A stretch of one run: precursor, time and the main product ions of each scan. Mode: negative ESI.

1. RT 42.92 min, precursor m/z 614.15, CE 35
[538.67, 20];[551.07, 13];[556.64, 35];[563.09, 11];[567.60, 14];[572.13, 31];[581.52, 50];[583.27, 21];[586.89, 19];[590.97, 45];
[594.86, 28];[595.88, 50];[597.27, 50];[604.31, 100]

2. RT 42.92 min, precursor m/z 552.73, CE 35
[436.55, 14];[451.04, 21];[455.04, 45];[489.23, 41];[490.64, 21];[506.93, 98];[509.08, 49];[509.88, 17];[514.07, 29];[514.76, 20];
[524.03, 50];[530.13, 100];[532.95, 15];[538.22, 15]

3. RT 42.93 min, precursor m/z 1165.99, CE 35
[1006.03, 68];[1148.51, 11];[1165.77, 100]

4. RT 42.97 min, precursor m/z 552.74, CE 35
[221.77, 18];[308.08, 52];[388.47, 20];[434.48, 20];[450.96, 42];[456.10, 42];[461.97, 41];[506.89, 78];[508.18, 13];[523.79, 23];
[531.95, 35];[535.08, 45];[543.94, 100];[552.62, 49]

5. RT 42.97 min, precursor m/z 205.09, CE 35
[187.11, 100]

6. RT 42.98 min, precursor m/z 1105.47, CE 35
[876.06, 47];[894.14, 39];[1001.71, 100];[1036.82, 30];[1086.23, 21];[1105.76, 19]

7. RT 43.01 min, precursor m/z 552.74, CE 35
[390.23, 48];[456.61, 36];[466.33, 11];[468.89, 31];[488.06, 15];[488.78, 14];[505.95, 24];[508.94, 30];[526.36, 26];[528.94, 27];
[532.96, 10];[535.07, 100];[550.89, 11];[553.00, 12]

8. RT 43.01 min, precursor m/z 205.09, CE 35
[187.13, 100]

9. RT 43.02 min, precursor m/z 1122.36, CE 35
[1065.58, 26];[1069.13, 38];[1104.23, 100];[1122.33, 62]

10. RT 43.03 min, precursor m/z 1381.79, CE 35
[1308.84, 80];[1337.58, 100]

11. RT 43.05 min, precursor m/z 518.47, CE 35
[201.97, 21];[271.90, 9];[391.60, 9];[407.11, 18];[422.62, 7];[423.33, 13];[435.13, 8];[448.59, 21];[472.43, 11];[474.88, 11];
[483.12, 24];[485.13, 51];[499.96, 100];[518.81, 18]

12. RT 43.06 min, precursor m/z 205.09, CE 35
[187.05, 100]

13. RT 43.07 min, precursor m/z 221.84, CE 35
[106.94, 8];[177.30, 4];[203.05, 25];[203.83, 100];[205.11, 4];[206.05, 14];[221.82, 11]

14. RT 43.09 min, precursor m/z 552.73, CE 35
[364.77, 18];[406.57, 8];[445.06, 15];[468.05, 14];[506.22, 99];[507.06, 28];[509.63, 100];[529.17, 78];[535.06, 46];[552.54, 48]

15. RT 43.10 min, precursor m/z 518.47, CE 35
[384.19, 6];[405.31, 6];[423.18, 5];[450.14, 5];[471.97, 26];[472.96, 5];[482.24, 8];[493.98, 15];[494.85, 10];[500.53, 100];
[503.77, 4]

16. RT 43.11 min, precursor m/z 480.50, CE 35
[332.22, 28];[384.89, 21];[394.80, 34];[405.98, 47];[418.05, 46];[419.19, 39];[425.34, 19];[434.15, 100];[435.32, 16];[437.14, 37];
[443.86, 86];[458.65, 45];[461.55, 61];[462.45, 37]

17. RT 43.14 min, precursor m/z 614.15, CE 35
[411.57, 55];[492.96, 100];[517.02, 52];[530.67, 25];[543.22, 83];[567.93, 17];[568.79, 18];[570.59, 34];[573.27, 85];[579.54, 15];
[595.68, 44];[606.15, 68];[607.34, 75];[613.77, 20]

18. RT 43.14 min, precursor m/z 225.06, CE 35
[178.94, 5];[207.11, 100];[208.97, 6]

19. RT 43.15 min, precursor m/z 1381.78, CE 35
[1308.40, 100]

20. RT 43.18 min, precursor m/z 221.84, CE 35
[177.09, 6];[177.99, 12];[193.05, 4];[203.57, 100];[221.82, 6]

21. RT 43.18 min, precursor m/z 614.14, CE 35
[357.36, 24];[376.99, 26];[524.10, 47];[541.10, 25];[567.97, 89];[569.23, 100];[570.07, 39];[591.14, 17];[594.29, 39];[595.72, 83];
[603.66, 16];[604.98, 16];[606.12, 45];[613.79, 29]

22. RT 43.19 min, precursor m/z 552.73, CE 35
[467.48, 24];[468.98, 64];[473.62, 16];[481.12, 18];[484.18, 30];[489.06, 46];[491.77, 40];[506.57, 50];[508.43, 94];[516.81, 14];
[533.92, 100];[535.03, 54];[543.94, 32];[552.87, 24]

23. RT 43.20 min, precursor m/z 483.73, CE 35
[272.05, 5];[407.07, 8];[407.77, 8];[416.07, 27];[437.07, 36];[437.93, 22];[438.78, 9];[440.96, 5];[446.95, 13];[448.26, 7];
[465.22, 100];[466.21, 14];[474.28, 21]

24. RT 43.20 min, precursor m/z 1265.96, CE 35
[775.64, 6];[1005.99, 23];[1106.04, 100];[1184.08, 32];[1245.04, 13]

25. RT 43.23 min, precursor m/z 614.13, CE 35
[284.14, 16];[438.14, 24];[481.99, 39];[518.00, 15];[539.72, 39];[567.91, 96];[569.57, 72];[584.87, 11];[587.07, 53];[591.80, 39];
[596.36, 100];[605.34, 99];[614.28, 63]

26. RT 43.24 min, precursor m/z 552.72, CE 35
[356.90, 63];[382.98, 12];[418.97, 68];[440.19, 11];[453.45, 20];[468.39, 20];[490.00, 16];[490.86, 11];[506.71, 100];[514.31, 12];
[517.31, 13];[525.50, 12];[543.96, 64];[552.73, 16]

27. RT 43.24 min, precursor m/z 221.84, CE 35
[175.88, 6];[178.01, 7];[203.70, 100];[221.78, 16]

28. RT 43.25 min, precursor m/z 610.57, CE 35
[273.10, 22];[301.34, 18];[340.49, 24];[464.11, 13];[514.02, 13];[521.10, 33];[541.60, 19];[543.04, 25];[564.58, 41];[566.78, 12];
[567.77, 15];[569.09, 38];[586.77, 40];[592.57, 100]

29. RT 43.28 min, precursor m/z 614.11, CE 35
[345.99, 42];[514.34, 13];[522.16, 37];[536.22, 62];[542.87, 22];[546.03, 37];[549.06, 39];[567.71, 94];[570.04, 88];[570.93, 51];
[577.96, 19];[590.78, 20];[595.92, 37];[596.98, 100]

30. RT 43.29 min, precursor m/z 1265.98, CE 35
[1106.32, 100];[1208.48, 49];[1266.29, 34]

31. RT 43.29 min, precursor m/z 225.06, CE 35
[207.05, 100]

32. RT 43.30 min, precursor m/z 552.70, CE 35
[325.37, 52];[404.88, 13];[438.86, 23];[446.97, 31];[457.06, 28];[467.08, 15];[481.00, 22];[506.58, 33];[508.88, 89];[524.03, 37];
[529.90, 15];[531.96, 100];[534.13, 61];[534.95, 74]

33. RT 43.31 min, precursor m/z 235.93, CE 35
[145.83, 100];[191.25, 8];[192.08, 16];[217.18, 5];[217.95, 5]

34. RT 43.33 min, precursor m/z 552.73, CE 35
[322.24, 13];[378.29, 21];[437.31, 26];[467.24, 11];[484.19, 22];[494.88, 18];[497.07, 9];[506.11, 17];[507.34, 13];[509.42, 100];
[531.67, 9];[533.96, 20];[534.85, 62];[543.49, 27]

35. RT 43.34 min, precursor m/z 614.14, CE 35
[414.07, 20];[420.02, 20];[466.28, 100];[492.88, 26];[511.73, 23];[514.83, 14];[546.15, 35];[546.78, 30];[553.99, 14];[567.16, 26];
[575.11, 31];[598.84, 47];[605.00, 21];[613.94, 68]

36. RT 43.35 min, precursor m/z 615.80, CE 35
[291.20, 41];[528.88, 28];[555.51, 64];[568.13, 59];[568.94, 46];[570.10, 47];[571.02, 38];[582.05, 100];[585.09, 40];[594.32, 47];
[597.40, 28];[598.05, 43];[613.85, 30];[615.94, 40]

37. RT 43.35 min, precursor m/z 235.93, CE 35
[145.92, 100];[191.14, 10];[191.95, 6];[217.20, 6];[218.04, 8]

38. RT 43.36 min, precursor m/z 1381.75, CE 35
[1284.10, 36];[1305.77, 100];[1366.84, 23]

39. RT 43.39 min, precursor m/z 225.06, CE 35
[207.05, 100];[208.86, 4]

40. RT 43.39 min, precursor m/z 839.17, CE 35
[722.87, 71];[737.54, 11];[742.85, 42];[752.58, 57];[758.86, 59];[764.83, 57];[771.13, 29];[789.09, 26];[792.85, 71];[795.29, 56];
[797.50, 56];[803.13, 24];[816.21, 100];[820.41, 80]

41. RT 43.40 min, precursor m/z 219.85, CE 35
[201.07, 100];[201.94, 62]

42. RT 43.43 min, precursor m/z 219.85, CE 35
[201.04, 100];[202.03, 53]

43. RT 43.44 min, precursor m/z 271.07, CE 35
[225.06, 100];[226.94, 8];[253.03, 35]

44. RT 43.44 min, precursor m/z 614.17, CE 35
[522.48, 12];[524.73, 10];[541.98, 15];[545.59, 34];[546.85, 7];[552.23, 4];[567.77, 82];[569.64, 17];[577.59, 7];[591.39, 38];
[596.23, 100];[597.12, 5];[598.80, 7]

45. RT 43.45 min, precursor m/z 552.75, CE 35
[454.01, 30];[461.19, 22];[464.28, 14];[468.08, 14];[484.95, 28];[488.05, 40];[506.93, 15];[507.78, 28];[529.62, 66];[530.56, 29];
[533.98, 20];[534.83, 52];[543.90, 23];[552.75, 100]

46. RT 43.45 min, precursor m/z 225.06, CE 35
[207.01, 100]

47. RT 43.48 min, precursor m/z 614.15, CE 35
[266.48, 7];[354.98, 11];[505.66, 9];[529.05, 32];[529.94, 51];[538.49, 13];[546.15, 32];[569.78, 39];[577.83, 29];[594.90, 14];
[596.30, 100];[605.80, 42];[614.02, 51]

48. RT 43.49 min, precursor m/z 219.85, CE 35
[201.07, 100];[201.87, 60]

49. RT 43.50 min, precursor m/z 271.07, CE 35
[225.12, 100];[252.33, 4];[253.02, 19]

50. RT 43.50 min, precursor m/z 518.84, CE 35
[258.41, 21];[401.19, 39];[402.97, 48];[437.80, 18];[447.12, 32];[473.00, 100];[482.30, 19];[490.92, 35];[491.97, 52];[495.45, 20];
[500.27, 40];[501.16, 29];[506.16, 29];[509.43, 75]

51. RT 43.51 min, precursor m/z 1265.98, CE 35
[1105.97, 100]

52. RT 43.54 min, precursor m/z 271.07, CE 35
[225.12, 100];[252.99, 24]

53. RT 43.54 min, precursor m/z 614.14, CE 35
[179.14, 11];[518.26, 88];[528.27, 32];[533.28, 64];[544.40, 34];[557.75, 21];[567.96, 35];[569.99, 55];[570.75, 26];[577.61, 17];
[586.37, 99];[595.57, 100];[606.41, 66]

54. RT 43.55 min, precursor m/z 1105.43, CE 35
[1058.41, 7];[1066.34, 17];[1085.28, 100];[1086.08, 42];[1105.62, 13]

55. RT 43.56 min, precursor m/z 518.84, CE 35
[294.11, 10];[298.28, 26];[304.95, 10];[407.40, 10];[422.34, 25];[447.04, 11];[450.95, 15];[455.39, 11];[473.32, 41];[474.53, 24];
[483.40, 12];[495.71, 14];[500.97, 100];[502.53, 14]

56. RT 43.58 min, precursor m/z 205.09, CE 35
[187.06, 100]

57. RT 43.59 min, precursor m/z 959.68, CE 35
[918.63, 95];[927.89, 24];[933.13, 100];[941.06, 25];[941.89, 29];[944.91, 11];[950.98, 49];[951.59, 32];[959.69, 15]

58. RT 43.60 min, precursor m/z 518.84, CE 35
[217.08, 18];[221.88, 20];[374.21, 20];[428.98, 19];[438.27, 22];[454.91, 17];[472.21, 22];[472.96, 100];[474.98, 44];[476.60, 11];
[482.41, 29];[501.02, 58]

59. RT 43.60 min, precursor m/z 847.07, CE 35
[686.21, 42];[743.84, 32];[773.79, 24];[823.48, 28];[826.34, 96];[827.83, 18];[828.92, 100];[829.75, 32];[846.80, 24]

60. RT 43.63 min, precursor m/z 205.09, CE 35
[187.12, 100]

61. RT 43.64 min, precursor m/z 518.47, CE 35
[272.19, 23];[301.04, 14];[450.39, 17];[455.23, 27];[456.11, 26];[473.53, 37];[489.87, 18];[490.59, 36];[492.43, 14];[495.15, 39];
[499.85, 100];[501.27, 40];[507.05, 74];[508.78, 21]

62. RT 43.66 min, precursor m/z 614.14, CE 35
[221.09, 12];[373.22, 23];[438.96, 12];[527.49, 10];[529.25, 31];[552.14, 26];[566.84, 5];[567.95, 5];[570.29, 25];[571.60, 8];
[576.04, 17];[595.94, 100];[596.93, 44];[597.88, 15]

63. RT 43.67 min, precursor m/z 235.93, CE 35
[145.93, 100];[191.32, 13];[191.96, 13];[218.00, 5]

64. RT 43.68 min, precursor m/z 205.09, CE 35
[187.05, 100]

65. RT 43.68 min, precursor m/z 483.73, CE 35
[338.09, 28];[391.63, 32];[395.21, 25];[408.62, 25];[412.21, 32];[421.23, 28];[436.93, 65];[438.35, 44];[440.10, 89];[447.57, 56];
[465.26, 100];[466.05, 78];[467.01, 49];[474.28, 78]

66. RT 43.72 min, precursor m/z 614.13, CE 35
[286.08, 7];[419.16, 4];[498.43, 11];[524.96, 15];[546.06, 38];[557.65, 15];[567.57, 7];[568.32, 17];[573.07, 27];[587.52, 29];
[592.31, 7];[593.30, 5];[595.56, 100];[613.83, 7]

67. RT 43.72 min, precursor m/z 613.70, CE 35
[293.01, 16];[463.99, 41];[512.87, 23];[522.93, 21];[539.11, 36];[551.65, 33];[567.60, 87];[573.16, 79];[587.14, 28];[595.09, 100];
[598.31, 31]

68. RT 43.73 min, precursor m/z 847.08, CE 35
[750.71, 6];[765.96, 10];[802.47, 52];[804.73, 15];[824.36, 77];[825.03, 72];[828.52, 52];[829.66, 10];[847.02, 100]

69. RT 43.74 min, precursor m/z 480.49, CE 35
[281.08, 39];[335.15, 23];[412.70, 28];[414.72, 29];[420.98, 30];[434.00, 23];[435.12, 24];[436.31, 50];[442.26, 15];[444.15, 20];
[461.93, 97];[462.97, 100];[470.97, 15];[480.38, 15]

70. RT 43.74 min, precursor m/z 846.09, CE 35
[786.99, 37];[791.34, 73];[823.32, 49];[829.02, 100]

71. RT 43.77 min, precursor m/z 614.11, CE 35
[483.78, 19];[518.06, 40];[528.10, 23];[553.93, 27];[567.93, 82];[568.61, 19];[574.65, 27];[575.44, 44];[577.91, 66];[584.28, 100];
[588.89, 18];[592.02, 34];[596.21, 78];[605.30, 32]

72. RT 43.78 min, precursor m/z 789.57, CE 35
[726.34, 23];[745.11, 100];[747.57, 27];[748.92, 21];[749.84, 16];[772.05, 11];[779.01, 23];[789.41, 35]

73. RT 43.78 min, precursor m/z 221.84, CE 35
[177.17, 8];[178.06, 14];[181.10, 5];[203.24, 65];[203.87, 100];[204.81, 13];[207.04, 6];[221.92, 4]

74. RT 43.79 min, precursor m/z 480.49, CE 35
[330.74, 36];[378.20, 21];[389.03, 21];[411.90, 52];[433.85, 90];[434.67, 51];[436.10, 88];[451.87, 24];[452.48, 33];[453.37, 22];
[457.46, 65];[462.20, 70];[463.11, 100];[478.97, 40]

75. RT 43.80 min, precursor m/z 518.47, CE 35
[364.69, 22];[423.02, 37];[443.88, 26];[451.01, 22];[455.19, 35];[471.91, 49];[472.82, 41];[474.03, 19];[495.09, 58];[497.48, 39];
[500.07, 100];[501.09, 21];[502.04, 22];[509.13, 39]

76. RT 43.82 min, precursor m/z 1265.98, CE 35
[1105.92, 100];[1255.66, 27]

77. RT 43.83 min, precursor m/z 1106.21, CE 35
[643.99, 6];[794.11, 5];[1013.56, 14];[1086.11, 100];[1087.75, 9];[1106.20, 7]

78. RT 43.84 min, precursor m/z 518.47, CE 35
[409.10, 29];[411.92, 21];[423.26, 18];[430.11, 71];[431.01, 23];[438.94, 9];[450.89, 24];[455.24, 29];[473.93, 50];[475.37, 35];
[500.23, 100]

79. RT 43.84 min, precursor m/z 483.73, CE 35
[245.03, 15];[305.96, 15];[392.98, 14];[404.92, 14];[416.05, 15];[420.17, 15];[437.04, 100];[438.21, 59];[440.64, 37];[445.45, 15];
[447.23, 31];[460.38, 28];[465.73, 69];[466.76, 32]

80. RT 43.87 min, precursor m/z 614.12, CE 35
[357.94, 47];[508.06, 95];[526.20, 44];[540.11, 92];[558.13, 37];[560.33, 57];[569.64, 21];[576.42, 26];[589.09, 64];[591.43, 48];
[595.08, 96];[598.80, 100];[604.91, 90];[605.76, 55]

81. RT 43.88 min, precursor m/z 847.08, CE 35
[526.37, 27];[785.32, 33];[800.58, 25];[825.07, 73];[829.04, 100];[829.96, 19];[836.73, 19];[838.78, 71]

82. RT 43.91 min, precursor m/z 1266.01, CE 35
[1019.45, 10];[1100.80, 16];[1105.31, 16];[1106.28, 100];[1179.23, 41];[1196.88, 10];[1199.89, 22];[1245.63, 23];[1266.14, 5]

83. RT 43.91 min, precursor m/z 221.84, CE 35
[177.66, 22];[180.11, 5];[203.17, 31];[203.91, 100];[204.96, 6];[205.85, 9]

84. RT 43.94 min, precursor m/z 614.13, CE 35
[444.85, 30];[464.01, 35];[470.39, 30];[502.91, 85];[505.07, 78];[529.08, 44];[539.91, 34];[542.74, 30];[554.03, 73];[567.70, 48];
[577.95, 32];[595.20, 56];[598.50, 100];[606.24, 46]

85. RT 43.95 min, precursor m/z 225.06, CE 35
[207.03, 100];[209.08, 7]

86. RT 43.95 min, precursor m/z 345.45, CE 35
[111.26, 13];[239.08, 9];[274.06, 10];[281.23, 8];[283.08, 22];[298.98, 35];[300.07, 17];[300.95, 23];[302.38, 11];[308.07, 15];
[309.13, 28];[309.97, 45];[327.10, 100];[328.24, 20]

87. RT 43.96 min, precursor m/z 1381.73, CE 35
[1352.10, 100];[1359.21, 95]

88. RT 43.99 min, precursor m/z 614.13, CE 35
[238.08, 9];[313.11, 34];[441.45, 39];[477.96, 41];[504.33, 25];[508.27, 12];[524.56, 11];[551.54, 21];[552.29, 22];[555.19, 12];
[569.44, 29];[570.74, 64];[572.92, 100];[601.25, 17]

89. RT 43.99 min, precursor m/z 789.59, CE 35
[726.84, 13];[743.72, 100];[752.98, 59];[757.86, 61];[767.43, 48];[770.45, 27];[771.57, 12];[774.48, 12];[789.58, 59]

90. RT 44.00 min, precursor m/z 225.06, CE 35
[207.10, 100]

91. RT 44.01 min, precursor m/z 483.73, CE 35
[164.97, 22];[351.15, 22];[389.99, 29];[393.02, 100];[403.22, 76];[419.89, 17];[437.10, 81];[438.35, 39];[439.20, 21];[439.98, 49];
[446.96, 45];[465.20, 48];[466.09, 97];[474.56, 20]

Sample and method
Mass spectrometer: LTQ-FT (Thermo Fisher Scientific)
Run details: blank injection
Dataset: LC-MS analysis of parsley
Repository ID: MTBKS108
